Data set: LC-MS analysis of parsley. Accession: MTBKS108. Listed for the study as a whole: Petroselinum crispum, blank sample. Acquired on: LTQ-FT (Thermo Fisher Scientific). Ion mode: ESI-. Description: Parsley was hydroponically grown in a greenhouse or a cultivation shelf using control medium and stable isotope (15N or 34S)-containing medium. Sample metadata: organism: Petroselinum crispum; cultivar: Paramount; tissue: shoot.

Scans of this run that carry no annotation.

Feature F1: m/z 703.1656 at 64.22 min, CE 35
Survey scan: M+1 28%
451.097 100 | 659.116 999

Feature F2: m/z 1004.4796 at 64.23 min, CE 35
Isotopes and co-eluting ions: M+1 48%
306.281 84 | 308.004 999 | 455.963 46 | 563.541 59 | 691.224 54 | 756.909 59 | 810.055 107 | 825.256 82 | 858.579 79 | 903.376 80 | 924.549 46 | 944.883 47 | 960.072 47 | 985.445 252 | 986.413 273

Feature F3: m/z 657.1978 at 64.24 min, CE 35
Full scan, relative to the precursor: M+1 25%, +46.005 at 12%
257.156 350 | 301.264 560 | 355.295 355 | 503.141 351 | 561.120 74 | 563.433 183 | 565.882 108 | 566.933 75 | 581.305 458 | 594.347 187 | 597.104 81 | 603.459 81 | 610.962 474 | 611.876 121 | 613.374 713 | 615.177 86 | 621.341 97 | 624.274 208 | 625.364 999 | 636.734 103 | 639.156 340 | 642.460 82

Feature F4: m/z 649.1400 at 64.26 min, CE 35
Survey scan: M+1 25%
602.693 51 | 603.681 59 | 605.267 999

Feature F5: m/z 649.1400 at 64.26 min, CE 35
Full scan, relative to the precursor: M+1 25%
377.150 57 | 420.259 54 | 427.360 52 | 459.059 113 | 463.268 70 | 509.752 44 | 536.379 62 | 548.311 43 | 595.143 46 | 604.755 203 | 606.196 999 | 607.055 49 | 626.245 75 | 627.848 102 | 631.184 131 | 632.233 73

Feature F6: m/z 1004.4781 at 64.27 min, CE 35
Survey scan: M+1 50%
290.097 136 | 307.207 95 | 308.172 999 | 581.292 99 | 587.437 82 | 699.442 70 | 828.720 41 | 860.416 74 | 942.620 104 | 945.146 101 | 957.674 128 | 969.038 62 | 972.948 69 | 986.120 104 | 986.744 103

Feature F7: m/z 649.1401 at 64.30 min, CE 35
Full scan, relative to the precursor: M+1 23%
577.390 43 | 605.212 999 | 613.488 48 | 630.458 45

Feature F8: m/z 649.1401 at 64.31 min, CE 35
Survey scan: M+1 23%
322.959 50 | 357.343 41 | 465.107 46 | 578.384 51 | 604.049 100 | 606.330 999 | 631.399 148 | 632.372 79

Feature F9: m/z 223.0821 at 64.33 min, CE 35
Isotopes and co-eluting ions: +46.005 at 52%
163.019 999 | 179.177 56 | 205.129 48

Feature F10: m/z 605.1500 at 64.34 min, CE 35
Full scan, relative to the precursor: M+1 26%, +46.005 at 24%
269.065 999 | 473.191 190 | 545.321 310 | 563.265 596

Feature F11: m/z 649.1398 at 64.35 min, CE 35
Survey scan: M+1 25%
299.295 130 | 333.168 84 | 339.384 72 | 461.392 100 | 472.283 44 | 499.924 64 | 502.482 48 | 547.828 55 | 561.265 54 | 581.540 76 | 582.435 117 | 587.220 80 | 591.409 50 | 604.671 246 | 605.453 110 | 606.413 999 | 622.393 57 | 628.357 78 | 631.326 215 | 632.220 106

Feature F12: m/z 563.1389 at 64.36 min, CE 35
269.095 999 | 431.208 246

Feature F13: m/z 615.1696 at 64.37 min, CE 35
187.095 135 | 305.151 165 | 307.316 144 | 313.146 138 | 325.338 164 | 330.382 118 | 349.432 222 | 427.112 303 | 437.445 117 | 451.394 229 | 453.342 111 | 469.244 999 | 471.200 831 | 509.492 169 | 552.241 117 | 553.444 277 | 569.395 347 | 570.542 160 | 571.369 357 | 572.340 266 | 583.316 155 | 597.315 885

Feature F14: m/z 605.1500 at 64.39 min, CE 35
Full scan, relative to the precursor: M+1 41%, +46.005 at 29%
269.075 999 | 473.321 426 | 545.309 357 | 563.253 717

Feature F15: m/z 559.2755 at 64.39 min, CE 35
443.225 42 | 474.844 40 | 477.213 54 | 513.193 540 | 515.328 999 | 540.925 57

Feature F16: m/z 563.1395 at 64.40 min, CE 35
269.063 999 | 431.264 153

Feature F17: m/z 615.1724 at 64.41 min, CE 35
307.173 82 | 325.379 179 | 425.001 104 | 427.325 277 | 434.407 57 | 451.309 130 | 469.307 421 | 471.285 640 | 487.177 64 | 503.152 67 | 508.779 67 | 509.551 58 | 513.131 134 | 539.196 49 | 553.308 210 | 570.010 79 | 571.449 258 | 576.545 49 | 579.301 149 | 585.621 112 | 597.148 999 | 604.748 61

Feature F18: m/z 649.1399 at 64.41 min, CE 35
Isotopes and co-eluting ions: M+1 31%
289.124 81 | 314.964 131 | 327.402 63 | 461.277 87 | 517.395 156 | 521.303 41 | 547.617 205 | 555.105 197 | 563.250 53 | 589.811 92 | 595.772 55 | 604.314 218 | 605.727 226 | 606.970 999 | 607.672 551 | 615.454 137 | 617.193 130 | 619.335 195 | 632.464 273 | 633.387 247 | 636.389 96

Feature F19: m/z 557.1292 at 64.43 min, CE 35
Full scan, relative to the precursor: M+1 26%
513.252 999

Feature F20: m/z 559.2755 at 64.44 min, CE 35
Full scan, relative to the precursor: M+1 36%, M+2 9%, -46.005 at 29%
306.027 49 | 463.016 72 | 513.345 999 | 514.694 158 | 515.306 433 | 541.118 81

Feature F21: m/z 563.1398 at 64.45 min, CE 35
269.124 999 | 311.198 45 | 431.276 208

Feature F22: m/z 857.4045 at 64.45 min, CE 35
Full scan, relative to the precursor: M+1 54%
323.077 94 | 489.022 64 | 501.224 137 | 545.124 495 | 561.321 125 | 563.679 72 | 581.339 111 | 587.470 113 | 670.020 93 | 705.739 88 | 718.354 122 | 721.583 78 | 768.193 120 | 777.470 72 | 785.399 149 | 810.626 91 | 811.430 67 | 813.225 999 | 821.343 329 | 825.360 55 | 838.627 100 | 839.551 779

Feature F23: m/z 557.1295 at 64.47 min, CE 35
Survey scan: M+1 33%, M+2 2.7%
513.205 999

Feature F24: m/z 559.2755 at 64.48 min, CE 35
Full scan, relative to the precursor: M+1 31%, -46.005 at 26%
471.339 81 | 513.333 999 | 514.728 185 | 515.374 359 | 541.367 51 | 543.444 72

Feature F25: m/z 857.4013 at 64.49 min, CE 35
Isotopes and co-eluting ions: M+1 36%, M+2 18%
391.470 45 | 545.381 264 | 629.408 46 | 646.276 73 | 661.332 102 | 665.079 119 | 670.044 53 | 695.980 97 | 700.074 47 | 703.638 68 | 723.498 51 | 736.178 75 | 744.817 47 | 756.654 62 | 760.913 80 | 771.144 53 | 785.331 95 | 813.414 999 | 821.352 100 | 839.464 210 | 841.532 42

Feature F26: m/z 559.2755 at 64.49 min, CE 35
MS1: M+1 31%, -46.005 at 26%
162.833 46 | 280.074 50 | 399.378 76 | 486.001 58 | 514.198 999 | 514.980 129 | 516.019 451 | 516.810 86 | 522.231 103 | 524.115 248 | 528.236 81 | 530.022 62 | 542.211 113 | 543.956 201

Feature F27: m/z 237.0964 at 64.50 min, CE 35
92.968 239 | 97.005 192 | 128.953 171 | 139.062 179 | 159.033 56 | 163.021 278 | 175.094 324 | 177.046 326 | 178.927 99 | 191.230 92 | 192.996 999 | 195.180 177 | 202.986 73 | 218.882 630 | 221.054 446

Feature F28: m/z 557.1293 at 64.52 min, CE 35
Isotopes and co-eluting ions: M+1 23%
471.322 40 | 513.184 999

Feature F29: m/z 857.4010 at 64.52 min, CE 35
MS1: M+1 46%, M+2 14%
269.271 95 | 290.304 161 | 467.055 66 | 545.361 424 | 555.162 68 | 563.224 93 | 579.337 115 | 587.128 71 | 631.185 93 | 653.422 294 | 679.335 117 | 725.307 124 | 733.404 61 | 741.794 88 | 748.972 288 | 767.249 125 | 797.403 197 | 804.201 151 | 811.003 283 | 813.388 999 | 828.992 92 | 839.434 476

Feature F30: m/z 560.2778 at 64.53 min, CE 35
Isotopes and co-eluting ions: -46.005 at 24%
243.019 63 | 323.285 42 | 341.370 55 | 358.297 46 | 424.353 133 | 472.400 71 | 488.157 68 | 503.251 48 | 514.184 999 | 515.006 147 | 516.080 752 | 516.742 66 | 532.253 50 | 541.739 44 | 542.515 224 | 543.376 61
